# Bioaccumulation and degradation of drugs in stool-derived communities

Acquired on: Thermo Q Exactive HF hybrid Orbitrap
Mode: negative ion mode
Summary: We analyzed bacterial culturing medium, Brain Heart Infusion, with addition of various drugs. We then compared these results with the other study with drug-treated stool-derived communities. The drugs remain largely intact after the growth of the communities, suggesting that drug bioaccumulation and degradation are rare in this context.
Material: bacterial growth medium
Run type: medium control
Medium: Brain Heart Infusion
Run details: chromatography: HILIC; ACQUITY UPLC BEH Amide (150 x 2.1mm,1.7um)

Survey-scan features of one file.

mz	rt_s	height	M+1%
337.030	66	1.5e5	-
366.083	66	1.5e5	-
222.077	66	1.4e5	-
162.982	66	1.4e5	-
160.046	66	1.3e5	-
217.013	66	1.2e5	-
127.014	66	1.1e5	-
355.020	66	1.0e5	-
312.109	66	9.3e4	-
232.975	66	6.1e5	-
127.000	66	2.5e5	-
134.865	66	2.2e5	-
201.038	66	2.0e5	-
117.928	66	1.2e5	-
273.065	66	1.2e5	-
402.013	66	1.1e5	-
225.088	67	1.4e6	13
232.087	67	6.7e5	-
295.063	67	5.0e5	-
137.024	67	4.8e5	-
169.050	67	2.7e5	-
255.087	67	2.0e5	-
331.103	67	2.0e5	-
232.028	67	2.0e5	-
188.002	67	1.8e5	-
459.083	67	1.7e5	-
203.056	67	1.3e5	-
339.089	67	1.3e5	-
272.060	67	1.1e5	-
307.003	67	1.0e5	-
141.019	67	4.7e5	-
181.071	67	4.5e5	-
295.130	67	4.1e5	-
309.083	67	3.7e5	-
183.999	67	2.6e5	-
220.065	67	2.0e5	-
299.054	67	1.5e5	-
221.082	67	1.4e5	-
198.065	67	1.4e5	-
215.056	67	1.2e5	-
171.042	67	1.1e5	-
376.126	67	1.0e5	-
337.974	67	9.8e4	-
126.904	67	9.4e4	-
395.121	67	2.6e5	-
222.008	67	2.5e5	-
231.087	67	2.1e5	-
157.011	67	1.9e5	-
218.067	67	1.4e5	-
254.044	67	1.3e5	-
304.123	67	1.2e5	-
319.083	67	1.1e5	-
111.044	67	1.0e5	-
219.087	67	1.0e5	-
259.119	68	1.3e6	-
153.019	68	8.4e5	-
213.040	68	2.9e5	-
234.087	68	2.3e5	-
395.143	68	1.0e5	-
267.010	68	9.5e4	-
184.061	68	9.5e4	-
84.008	68	1.3e6	-
275.107	68	1.8e5	-
311.169	68	1.3e5	-
503.110	68	1.2e5	-
283.166	68	1.2e5	-
156.030	68	1.2e5	-
189.040	69	1.4e6	8
155.034	69	3.7e5	-
198.002	69	2.2e5	-
282.084	69	2.2e5	-
205.071	69	2.2e5	-
152.986	69	1.7e5	-
319.013	69	1.6e5	-
191.092	69	1.4e5	-
351.989	69	1.4e5	-
282.062	69	9.4e4	-
260.064	69	4.9e5	-
155.001	69	3.3e5	-
229.039	69	1.6e5	-
222.081	69	1.3e5	-
227.104	69	1.3e5	-
196.072	69	9.7e4	-
194.057	70	4.2e5	-
111.008	70	1.6e5	-
167.992	70	1.1e5	-
159.029	70	8.1e5	-
253.093	70	5.1e5	-
109.029	70	2.0e5	-
183.066	70	1.4e5	-
195.077	70	1.3e5	-
127.003	70	1.1e5	-
197.019	70	9.4e4	-
267.109	70	2.7e5	-
162.838	70	2.5e5	-
248.023	70	2.4e5	-
250.014	71	3.9e5	-
269.024	71	2.4e5	-
341.978	71	1.5e5	-
126.030	71	1.1e5	-
415.085	71	9.8e4	-
210.053	71	9.2e4	-
153.041	71	8.7e5	-
100.040	71	2.0e5	-
250.093	71	1.9e5	-
288.070	71	1.1e5	-
206.067	72	9.2e5	9
166.050	72	6.7e5	-
394.123	72	3.0e5	-
260.122	72	2.2e5	-
243.051	72	1.7e5	-
110.035	72	1.5e5	-
171.029	72	1.4e5	-
135.010	72	1.1e5	-
268.065	72	9.7e4	-
386.004	72	9.5e4	-
267.072	72	9.4e4	-
258.992	72	1.0e6	-
182.082	72	2.0e5	-
213.017	72	1.8e5	-
247.028	72	1.7e5	-
214.072	73	1.6e5	-
206.013	73	9.4e5	7
265.039	73	1.9e5	-
211.072	73	1.6e5	-
141.019	73	3.1e5	-
263.023	73	1.4e5	-
157.123	73	9.3e4	-
135.044	74	8.0e5	10
311.061	74	4.7e5	-
141.030	74	2.1e5	-
447.127	74	1.7e5	-
245.067	74	1.6e5	-
219.008	74	1.6e5	-
257.819	74	1.1e5	-
249.063	74	1.4e6	-
61.987	74	1.1e6	-
247.064	74	5.4e5	-
288.055	74	3.4e5	-
209.045	74	3.1e5	-
154.050	74	1.7e5	-
195.030	74	1.6e5	-
127.076	74	1.4e5	-
96.008	74	1.3e5	-
250.144	74	1.2e5	-
172.040	74	1.2e5	-
128.009	74	1.1e5	-
448.126	74	1.0e5	-
205.108	74	9.3e4	-
114.019	75	3.0e5	-
110.024	75	1.5e5	-
129.030	75	1.5e5	-
255.822	75	1.0e5	-
171.066	75	9.3e5	9
100.933	75	8.9e5	-
275.041	75	2.3e5	-
176.980	75	1.5e5	-
288.046	75	1.1e5	-
206.082	75	1.1e5	-
299.919	75	1.1e5	-
265.002	75	9.9e4	-
282.048	75	5.7e5	-
173.986	75	4.3e5	-
286.049	75	3.9e5	-
313.068	75	3.8e5	18
220.061	75	3.5e5	-
364.065	75	3.5e5	-
160.061	75	2.9e5	-
160.841	75	2.6e5	-
185.012	75	2.1e5	-
340.104	75	1.9e5	-
375.098	75	1.6e5	-
331.967	75	1.3e5	-
239.077	75	1.3e5	-
112.989	75	1.2e5	-
419.110	75	1.1e5	-
448.148	75	1.0e5	-
428.102	76	1.6e5	-
136.040	76	1.5e5	-
274.513	76	9.2e4	-
501.152	76	1.9e5	34
179.038	76	1.5e5	-
102.055	77	1.4e6	-
320.936	77	4.4e5	-
185.002	77	3.5e5	-
357.008	77	3.2e5	-
140.986	77	8.6e5	-
80.916	77	7.5e5	-
78.918	77	5.8e5	-
228.033	77	2.5e5	-
204.033	77	2.1e5	-
176.817	77	1.6e5	-
181.038	77	1.6e5	-
203.092	77	1.5e5	-
337.030	77	1.1e5	-
345.076	77	1.1e5	-
176.002	77	9.6e4	-
298.954	78	1.3e6	-
243.018	78	5.7e5	-
203.023	78	2.6e5	-
259.055	78	2.6e5	-
418.126	78	2.2e5	-
178.815	78	1.8e5	-
235.093	78	1.3e5	-
275.114	78	2.0e5	-
442.068	78	1.9e5	-
396.142	78	1.8e5	-
495.072	78	1.8e5	-
139.039	78	1.6e5	-
344.012	78	1.4e5	-
230.042	78	1.2e5	-
205.020	78	9.4e4	-
295.130	78	8.9e5	18
329.998	78	7.3e5	16
281.039	78	4.4e5	-
206.789	78	3.7e5	-
161.045	78	2.9e5	-
204.791	78	2.2e5	-
208.786	78	1.9e5	-
313.115	78	1.4e5	-
300.950	78	1.2e5	-
266.971	78	1.2e5	-
203.056	78	1.1e5	-
79.956	78	1.0e5	-
278.992	79	7.0e5	-
226.986	79	4.4e5	-
140.046	79	2.5e5	-
89.040	79	1.9e5	-
335.100	79	1.7e5	-
242.049	79	1.5e5	-
299.957	79	1.1e5	-
123.056	79	9.6e5	10
224.988	79	4.3e5	-
258.947	79	1.5e5	-
301.769	79	1.5e5	-
223.080	79	1.2e5	-
370.133	79	1.0e5	-
276.994	80	7.1e5	-
124.924	80	1.6e5	-
299.772	80	1.4e5	-
286.986	80	1.2e5	-
267.850	80	1.1e5	-
259.094	80	1.0e5	-
301.048	80	9.3e4	-
285.708	80	3.7e5	-
375.056	80	3.5e5	24
287.705	80	2.9e5	-
371.609	80	2.7e5	-
255.087	80	1.9e5	-
283.710	80	1.5e5	-
182.824	80	1.4e5	-
254.734	80	1.4e5	-
265.853	80	1.2e5	-
375.605	81	1.3e6	-
250.739	81	1.1e6	-
373.607	81	9.5e5	-
222.077	81	8.8e5	-
252.737	81	8.3e5	-
331.655	81	8.2e5	-
377.603	81	8.0e5	-
292.691	81	7.2e5	-
329.657	81	7.0e5	-
333.653	81	3.6e5	-
389.669	81	2.6e5	-
327.660	81	2.1e5	-
163.006	81	2.1e5	-
256.949	81	1.6e5	-
126.922	81	1.5e5	-
304.001	81	1.2e5	-
277.758	81	1.2e5	-
180.842	81	1.1e5	-
302.004	81	1.0e5	-
279.756	81	9.9e4	-
238.083	81	9.5e4	-
298.684	81	6.1e5	-
222.765	81	5.1e5	-
248.741	81	4.9e5	-
347.717	81	2.1e5	-
379.601	81	2.0e5	-
196.061	81	1.9e5	-
343.721	81	1.6e5	-
150.055	81	1.6e5	-
244.985	81	1.5e5	-
382.853	81	1.4e5	-
237.040	81	1.4e5	-
242.988	81	1.3e5	-
387.671	81	1.2e5	-
234.081	81	1.1e5	-
268.985	81	1.0e5	-
145.014	81	9.8e4	-
285.000	81	9.6e4	-
224.999	81	9.4e4	-
256.967	82	1.2e6	9
177.040	82	1.2e6	7
163.061	82	8.8e5	-
159.029	82	6.2e5	-
143.034	82	5.4e5	-
88.040	82	5.1e5	-
252.965	82	5.0e5	-
250.967	82	4.4e5	-
238.077	82	4.1e5	26
345.719	82	3.3e5	-
245.988	82	2.9e5	-
391.667	82	2.6e5	-
339.094	82	2.3e5	-
406.027	82	2.0e5	-
270.992	82	1.5e5	-
267.072	82	1.1e5	-
178.844	82	1.1e5	-
338.902	82	1.1e5	-
226.761	82	1.1e5	-
215.014	82	9.3e4	-
228.972	82	6.7e5	14
224.763	82	3.6e5	-
213.017	82	2.4e5	-
291.034	82	2.4e5	-
191.056	82	1.4e5	-
339.009	82	1.1e5	-
148.973	82	8.9e5	-
195.100	82	6.3e5	-
343.090	82	3.2e5	-
220.767	82	2.7e5	-
208.061	82	1.7e5	-
80.930	82	1.2e5	-
172.037	82	1.1e5	-
247.001	82	9.8e4	-
349.077	82	9.4e4	-
128.035	83	8.2e5	-
100.040	83	7.3e5	-
303.983	83	4.7e5	19
127.050	83	4.5e5	-
169.073	83	4.1e5	-
71.013	83	3.5e5	-
167.082	83	2.9e5	-
261.134	83	1.9e5	-
285.034	83	1.3e5	-
327.968	83	1.3e5	-
174.970	83	1.0e5	-
325.970	83	9.9e4	-
410.822	83	9.7e4	-
113.024	83	5.1e5	-
263.039	83	3.6e5	-
185.022	83	3.2e5	-
112.964	83	2.6e5	-
270.966	83	1.8e5	-
149.970	83	1.6e5	-
89.009	83	1.6e5	-
241.758	83	1.5e5	-
187.019	83	1.5e5	-
217.989	83	1.4e5	-
124.016	83	1.1e5	-
177.076	83	1.1e5	-
85.029	83	1.1e5	-
230.013	83	1.1e5	-
149.045	84	1.2e6	7
367.101	84	8.3e5	15
131.034	84	6.0e5	-
239.077	84	2.0e5	-
396.105	84	1.9e5	-
169.050	84	1.6e5	-
321.094	84	1.4e5	-
417.036	84	1.3e5	-
418.137	84	9.9e4	-
283.996	84	2.1e5	-
281.998	84	1.9e5	31
180.041	84	1.3e5	-
641.092	84	1.3e5	-
400.057	84	1.1e5	-
309.144	84	1.1e5	-
182.988	84	9.9e4	-
115.920	84	1.0e6	-
420.116	84	6.5e5	20
381.986	84	6.1e5	-
415.057	84	6.0e5	20
246.044	84	3.5e5	-
294.977	84	3.0e5	-
393.130	84	2.8e5	-
495.014	84	2.8e5	-
296.064	84	2.7e5	-
363.143	84	1.5e5	-
363.106	84	1.4e5	-
277.002	84	1.3e5	-
343.126	84	1.0e5	-
91.019	84	9.4e4	-
100.933	85	9.0e5	-
180.028	85	8.7e5	-
310.049	85	8.0e5	14
248.078	85	7.5e5	-
116.071	85	6.6e5	-
197.031	85	5.9e5	-
142.050	85	5.1e5	-
340.983	85	4.2e5	-
253.093	85	4.0e5	-
413.094	85	3.7e5	-
159.077	85	3.7e5	-
173.056	85	2.6e5	-
205.071	85	2.5e5	-
355.090	85	2.3e5	-
97.778	85	2.2e5	-
491.037	85	2.1e5	-
